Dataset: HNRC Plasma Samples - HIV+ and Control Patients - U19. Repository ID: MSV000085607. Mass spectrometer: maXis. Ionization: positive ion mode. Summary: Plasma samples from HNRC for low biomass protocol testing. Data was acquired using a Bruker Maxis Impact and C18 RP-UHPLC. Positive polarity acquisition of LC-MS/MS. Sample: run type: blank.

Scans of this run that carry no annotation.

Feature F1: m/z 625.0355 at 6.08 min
393.9708:31 477.9909:50 540.0059:137 558.0181:37 622.0289:999 623.0312:212

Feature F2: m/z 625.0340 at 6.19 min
393.9719:32 477.9901:46 540.0059:129 558.0162:38 622.0289:999 623.0320:210

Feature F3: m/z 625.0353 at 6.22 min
393.9719:33 455.9899:33 475.9947:33 477.9908:49 540.0073:133 558.0179:43 622.0291:999 623.0322:206

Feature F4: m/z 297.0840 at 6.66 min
73.0443:98 207.0343:91 225.0436:278 248.9875:195 265.0193:515 266.0186:96 266.9991:594 268.0004:157 268.9998:119 281.0533:492 282.0551:125 283.0310:999 284.0309:175 285.0291:128

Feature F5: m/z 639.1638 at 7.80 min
329.1776:40 333.0743:414 334.0764:79 621.1547:999 622.1521:416 623.1708:116 637.1047:49 639.1605:92

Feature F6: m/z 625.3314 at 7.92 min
393.9713:41 455.9887:31 477.9891:47 540.0068:129 558.0167:41 622.0288:999 623.0320:287

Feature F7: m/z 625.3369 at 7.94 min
393.9714:33 477.9894:49 540.0071:115 558.0183:46 622.0286:999 623.0320:264

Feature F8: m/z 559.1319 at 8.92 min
223.0661:99 224.0650:62 225.0607:48 227.0344:34 268.9998:33 287.0129:30 299.0657:29 300.0653:29 301.0611:38 302.0600:33 355.0704:54 357.0641:74 373.1064:28 559.1312:999

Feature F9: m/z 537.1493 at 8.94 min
73.0474:128 207.0294:143 223.0636:499 225.0424:344 266.9995:184 281.0518:118 285.0084:789 299.0622:438 300.0679:108 301.0606:104 355.0705:999 356.0698:340 357.0684:187 371.1013:160

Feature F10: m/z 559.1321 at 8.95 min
223.0654:47 224.0632:33 225.0479:72 227.0402:32 285.0120:92 287.0105:42 299.0615:68 300.0638:42 301.0623:90 302.0648:32 355.0695:58 356.0638:30 357.0675:134 559.1312:999

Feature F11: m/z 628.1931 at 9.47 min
137.0086:125 153.0051:120 171.0147:153 223.0632:445 225.0426:155 281.0500:114 285.0104:246 299.0634:471 341.0174:127 355.0703:999 356.0725:311 359.0292:135 371.0996:138 391.3086:153

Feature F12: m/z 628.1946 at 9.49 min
223.0645:531 224.0634:138 225.0445:212 266.9992:132 281.0519:175 285.0112:405 286.0112:95 299.0630:486 300.0634:117 355.0708:999 356.0703:380 357.0697:185 359.0290:229 371.1002:209

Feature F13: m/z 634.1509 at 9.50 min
223.0638:40 224.0646:28 225.0583:37 287.0081:23 288.0075:24 299.0593:33 301.0599:31 303.0606:24 355.0724:46 356.0750:46 357.0678:124 358.0688:73 373.0987:35 634.1495:999

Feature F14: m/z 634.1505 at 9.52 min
73.0479:67 223.0634:37 225.0462:32 226.0525:31 285.0098:31 287.0082:47 299.0630:36 300.0579:32 301.0549:41 356.0663:75 357.0681:89 358.0662:92 359.0674:58 634.1531:999

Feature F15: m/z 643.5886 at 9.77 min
121.0126:401 137.0069:496 138.0106:161 153.0028:371 154.0082:88 155.0189:205 156.0160:102 171.0143:999 172.0128:100 373.2973:96 391.3058:572 392.3056:269 393.3081:89 643.5837:369

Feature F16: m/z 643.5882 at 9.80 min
121.0132:376 137.0085:629 138.0098:116 153.0028:565 154.0024:97 155.0191:332 171.0150:999 172.0123:138 173.0122:105 189.0264:62 373.2951:129 391.3050:910 392.3078:301 643.5880:334

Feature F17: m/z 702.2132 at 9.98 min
223.0641:412 225.0457:131 281.0530:149 285.0113:271 299.0637:468 300.0642:110 341.0175:137 355.0709:999 356.0714:315 357.0673:189 359.0290:401 360.0291:150 371.1019:234 429.0886:226

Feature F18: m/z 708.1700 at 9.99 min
223.0637:34 225.0595:40 287.0098:54 299.0673:42 300.0665:36 301.0620:63 355.0685:61 356.0720:79 357.0687:127 358.0687:69 361.0264:65 373.1031:41 374.0959:32 708.1699:999

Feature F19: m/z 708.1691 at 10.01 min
223.0651:40 224.0634:44 226.0453:38 286.0099:50 301.0627:91 302.0594:42 355.0719:78 356.0718:96 357.0678:197 358.0684:83 360.0351:43 361.0269:43 362.0291:55 708.1693:999

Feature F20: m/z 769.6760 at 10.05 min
179.0013:96 194.9965:148 196.9747:86 197.0132:134 199.0039:65 210.9907:51 213.0081:152 214.9893:72 229.0032:254 247.0153:60 263.0963:72 281.1058:157 709.1646:62 769.6713:999

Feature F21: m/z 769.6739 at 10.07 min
164.9881:82 179.0001:199 180.9799:103 194.9966:205 196.9754:88 197.0119:208 198.0153:91 213.0052:183 214.9893:89 229.0028:256 230.0009:126 267.0918:143 435.2757:166 769.6755:999

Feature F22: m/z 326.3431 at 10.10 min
74.0598:115 116.1104:37 210.8885:37 215.8833:46 233.9009:55 261.9005:43 284.3276:100 326.3428:999

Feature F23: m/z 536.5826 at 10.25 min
80.9457:80 223.0597:67 253.0452:72 282.2791:119 285.0058:111 355.0705:53 365.1700:83 372.1061:58 494.5774:52 497.2755:57 499.2674:60 536.5772:999

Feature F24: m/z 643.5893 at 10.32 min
121.0131:501 122.0178:79 137.0084:640 153.0044:656 154.0058:79 155.0183:275 171.0149:999 172.0139:167 373.2950:165 389.2935:112 391.3066:916 392.3105:286 393.3103:121 643.5851:555

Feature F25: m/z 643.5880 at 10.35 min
121.0130:561 137.0079:408 138.0091:82 153.0034:470 154.0039:99 155.0188:358 171.0137:999 172.0142:120 173.0094:82 373.3005:84 391.3065:748 392.3089:350 640.9423:96 643.5864:467

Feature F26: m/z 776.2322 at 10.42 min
223.0639:355 281.0516:142 285.0105:208 299.0618:444 300.0634:127 341.0189:137 355.0708:999 356.0714:356 357.0683:232 359.0292:376 360.0301:127 371.1019:379 372.1024:122 429.0908:251

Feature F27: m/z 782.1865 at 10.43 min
223.0632:103 287.0075:76 299.0622:92 300.0616:91 301.0600:74 355.0719:155 356.0709:199 357.0690:313 358.0694:174 359.0261:90 361.0310:103 372.1040:78 373.1025:106 782.1886:999

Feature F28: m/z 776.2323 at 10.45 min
149.0449:117 223.0643:312 281.0518:140 285.0104:236 299.0625:473 300.0640:129 355.0708:999 356.0713:320 357.0682:201 359.0289:420 360.0290:134 371.1021:339 372.1031:118 429.0895:219

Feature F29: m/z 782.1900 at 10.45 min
223.0658:94 299.0660:117 300.0644:96 301.0609:126 355.0683:193 356.0701:141 357.0682:215 358.0716:88 359.0701:71 371.1023:91 372.1012:72 373.0972:74 374.0997:70 782.1866:999

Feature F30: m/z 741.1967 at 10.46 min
149.0457:232 167.0554:263 221.0846:122 225.0426:234 239.0972:169 281.0515:331 299.0624:999 300.0649:225 301.0602:110 341.0214:151 355.0703:192 359.0280:466 360.0299:196 415.0331:246
